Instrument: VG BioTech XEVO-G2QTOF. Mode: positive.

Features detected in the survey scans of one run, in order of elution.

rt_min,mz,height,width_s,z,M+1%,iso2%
6.69,488.283,6.4e2,10,-,-,-
6.69,285.184,6.1e2,7,-,-,-
6.69,552.236,2.2e2,5,-,-,-
6.69,545.244,2.1e2,15,-,-,-
6.71,504.283,6.4e2,11,-,-,-
6.71,525.229,5.3e2,4,-,-,-
6.71,442.313,3.4e2,6,-,-,-
6.71,407.287,3.2e2,10,-,-,-
6.71,707.363,3.1e2,5,-,-,-
6.71,387.276,1.5e2,7,-,-,-
6.73,487.254,6.9e2,11,-,-,-
6.73,147.117,2.5e2,14,-,-,-
6.73,125.099,2.4e2,11,-,-,-
6.73,377.191,1.6e2,8,-,-,-
6.76,503.274,1.7e2,16,-,-,-
6.78,1027.462,7.1e2,6,-,-,-
6.78,509.245,5.0e2,10,-,-,-
6.78,145.050,2.5e2,6,-,-,-
6.78,147.930,2.5e2,13,-,-,-
6.82,249.063,7.5e2,6,-,-,-
6.82,502.280,4.6e2,8,-,-,-
6.82,153.127,2.0e2,10,-,-,-
6.82,523.205,2.0e2,8,-,-,-
6.82,997.476,1.8e2,11,-,-,-
6.82,149.931,1.4e2,14,-,-,-
6.84,436.255,5.9e2,4,-,-,-
6.84,527.241,3.6e2,14,-,-,-
6.84,511.250,3.2e2,5,-,-,-
6.84,953.502,1.6e2,6,-,-,-
6.86,992.570,5.7e2,9,-,-,-
6.86,565.210,3.5e2,14,-,-,-
6.86,211.113,2.6e2,16,-,-,-
6.88,1019.597,7.9e2,9,-,-,-
6.88,530.316,5.6e2,7,-,-,-
6.88,397.216,4.4e2,9,-,-,-
6.88,506.241,3.9e2,10,-,-,-
6.88,990.574,3.7e2,17,1,29,-
6.88,151.075,3.4e2,9,-,-,-
6.88,1005.558,1.8e2,9,-,-,-
6.93,1003.517,7.5e2,8,-,-,-
6.93,760.368,5.4e2,10,-,-,-
6.93,263.143,3.9e2,14,-,-,-
6.93,633.329,2.9e2,10,-,-,-
6.93,95.084,2.4e2,14,-,-,-
6.93,107.083,2.4e2,13,-,-,-
6.93,531.305,1.7e2,16,-,-,-
6.93,255.173,1.5e2,9,-,-,-
6.96,304.121,5.3e2,11,-,-,-
6.96,956.539,5.2e2,11,-,-,-
6.96,472.268,3.9e2,10,1,43,-
6.96,281.154,3.6e2,14,-,-,-
6.96,991.553,3.2e2,11,-,-,-
6.96,516.727,2.5e2,9,-,-,-
6.96,756.864,2.3e2,9,-,-,-
6.96,498.257,2.3e2,9,-,-,-
6.96,498.209,1.5e2,11,-,-,-
6.99,988.523,3.7e2,7,1,38,-
6.99,987.524,3.5e2,4,-,-,-
7.01,472.284,4.6e2,12,-,-,-
7.01,309.186,2.6e2,9,-,-,-
7.01,634.333,2.4e2,7,-,-,-
7.03,417.242,5.0e2,6,-,-,-
7.03,516.339,4.5e2,6,-,-,-
7.03,454.264,4.0e2,7,-,-,-
7.03,169.975,1.6e2,17,-,-,-
7.03,557.311,1.4e2,14,-,-,-
7.07,455.280,3.8e2,6,-,-,-
7.07,530.301,3.0e2,12,-,-,-
7.07,110.020,2.7e2,14,-,-,-
7.07,417.236,2.2e2,5,-,-,-
7.07,443.315,2.0e2,5,-,-,-
7.07,293.192,1.7e2,7,-,-,-
7.08,299.167,1.5e2,12,-,-,-
7.08,676.254,1.4e2,2,-,-,-
7.09,973.560,4.3e2,7,-,-,-
7.09,467.237,3.7e2,8,-,-,-
7.09,1012.489,2.8e2,4,-,-,-
7.09,495.258,2.0e2,7,-,-,-
7.09,293.212,1.5e2,8,-,-,-
7.10,502.276,3.6e2,5,-,-,-
7.10,423.297,2.3e2,7,-,-,-
7.10,518.312,2.2e2,7,-,-,-
7.10,311.214,2.1e2,3,-,-,-
7.10,675.278,1.8e2,7,1,43,-
7.10,539.259,1.5e2,6,-,-,-
7.10,148.060,1.4e2,7,-,-,-
7.11,502.287,4.0e2,7,-,-,-
7.11,265.153,3.5e2,4,-,-,-
7.11,503.269,2.0e2,4,-,-,-
7.11,435.257,7.3e2,1,-,-,-
7.11,487.256,3.5e2,6,-,-,-
7.11,485.238,2.5e2,3,-,-,-
7.11,327.189,1.5e2,4,-,-,-
7.12,203.175,5.4e2,8,-,-,-
7.12,184.985,3.2e2,12,-,-,-
7.12,123.081,2.7e2,9,-,-,-
7.12,327.196,2.3e2,6,-,-,-
7.12,190.956,1.9e2,8,-,-,-
7.12,1013.470,1.8e2,6,-,-,-
7.12,221.190,1.7e2,6,-,-,-
7.12,130.009,1.5e2,8,-,-,-
7.13,530.310,5.4e2,10,1,45,-
7.13,972.516,3.0e2,5,-,-,-
7.13,1009.475,2.4e2,7,-,-,-
7.13,90.505,2.0e2,12,-,-,-
7.13,167.140,1.8e2,5,-,-,-
7.13,249.165,1.7e2,4,-,-,-
7.13,993.501,1.6e2,3,1,80,-
7.13,283.619,1.4e2,9,-,-,-
7.13,972.578,1.4e2,5,-,-,-
7.14,203.180,8.3e2,10,-,-,-
7.14,467.244,5.8e2,6,1,28,-
7.14,975.523,3.6e2,3,-,-,-
7.14,972.542,3.5e2,7,-,-,-
7.14,530.321,3.2e2,8,-,-,-
7.14,415.219,2.0e2,2,-,-,-
7.16,976.557,3.2e2,6,-,-,-
7.16,990.573,1.6e2,7,-,-,-
7.19,158.961,5.5e2,25,-,-,-
7.19,158.001,4.0e2,12,-,-,-
7.19,302.185,3.1e2,7,-,-,-
7.19,995.479,2.4e2,5,-,-,-
7.19,171.149,2.1e2,11,-,-,-
7.19,130.050,1.8e2,16,-,-,-
7.19,143.038,1.7e2,18,-,-,-
7.20,483.245,3.4e2,11,-,-,-
7.20,419.260,3.2e2,7,-,-,-
7.22,263.143,5.4e2,5,-,-,-
7.22,417.239,4.7e2,7,-,-,-
7.22,500.299,4.1e2,11,-,-,-
7.22,491.237,3.3e2,5,-,-,-
7.22,301.170,2.0e2,10,-,-,-
7.24,295.208,4.8e2,8,-,-,-
7.24,977.513,2.3e2,8,-,-,-
7.24,274.602,1.9e2,9,-,-,-
7.24,513.303,1.7e2,9,-,-,-
7.27,254.087,6.2e2,7,-,-,-
7.27,960.524,1.5e2,9,-,-,-
7.29,515.305,3.2e2,9,-,-,-
7.32,487.296,6.2e2,6,-,-,-
7.32,993.487,2.0e2,10,-,-,-
7.34,467.239,3.7e2,5,-,-,-
7.35,169.977,2.2e2,20,-,-,-
7.35,485.262,1.9e2,12,-,-,-
7.36,184.988,2.8e2,17,-,-,-
7.36,112.518,1.9e2,7,-,-,-
7.37,488.284,3.5e2,10,-,-,-
7.37,149.932,1.5e2,7,-,-,-
7.37,149.133,1.4e2,8,-,-,-
7.37,186.983,1.4e2,12,-,-,-
7.39,285.184,7.4e2,5,-,-,-
7.39,285.119,4.8e2,7,-,-,-
7.39,455.280,3.8e2,7,-,-,-
7.39,269.190,3.8e2,7,-,-,-
7.39,975.555,3.0e2,7,-,-,-
7.39,995.489,3.0e2,7,-,-,-
7.39,306.125,2.5e2,5,-,-,-
7.39,960.576,2.4e2,7,-,-,-
7.39,223.112,2.4e2,5,-,-,-
7.39,156.989,1.7e2,12,-,-,-
7.41,143.068,3.8e2,7,-,-,-
7.41,504.297,3.0e2,10,-,-,-
7.41,997.499,2.3e2,8,-,-,-
7.46,203.184,3.3e2,11,-,-,-
7.46,90.508,1.6e2,19,-,-,-
7.47,516.328,5.5e2,7,-,-,-
7.47,327.196,4.2e2,6,-,-,-
7.47,541.219,3.4e2,7,-,-,-
7.48,203.180,7.1e2,8,1,22,-
7.48,235.170,2.6e2,9,-,-,-
7.48,519.240,2.6e2,3,-,-,-
7.48,525.213,2.4e2,3,-,-,-
7.48,503.268,1.7e2,11,-,-,-
7.48,121.064,1.7e2,5,-,-,-
7.48,112.522,1.3e2,12,-,-,-
7.49,532.324,2.8e2,9,-,-,-
7.49,507.201,2.2e2,2,-,-,-
7.49,153.127,1.9e2,23,-,-,-
7.49,185.152,1.4e2,6,-,-,-
7.50,311.204,4.8e2,4,-,-,-
7.50,217.157,3.4e2,6,-,-,-
7.50,90.505,2.2e2,5,-,-,-
7.50,130.006,2.8e2,2,-,-,-
7.50,486.272,2.7e2,3,-,-,-
7.50,537.253,2.7e2,4,1,21,32
7.50,233.192,1.6e2,3,-,-,-
7.50,499.221,1.4e2,1,-,-,-
7.51,469.280,2.5e2,2,-,-,-
7.51,110.021,1.8e2,7,-,-,-
7.51,532.337,1.7e2,2,-,-,-
7.51,353.133,2.4e2,3,-,-,-
7.51,176.091,1.3e2,7,-,-,-
7.52,516.334,3.5e2,2,1,46,-
7.52,510.236,2.8e2,9,-,-,-
7.52,488.303,8.0e2,5,1,37,-
7.52,507.215,2.0e2,3,-,-,-
7.52,204.179,1.7e2,2,-,-,-
7.52,487.287,1.5e2,6,-,-,-
7.53,509.224,6.0e2,5,-,-,-
7.53,158.003,4.2e2,11,-,-,-
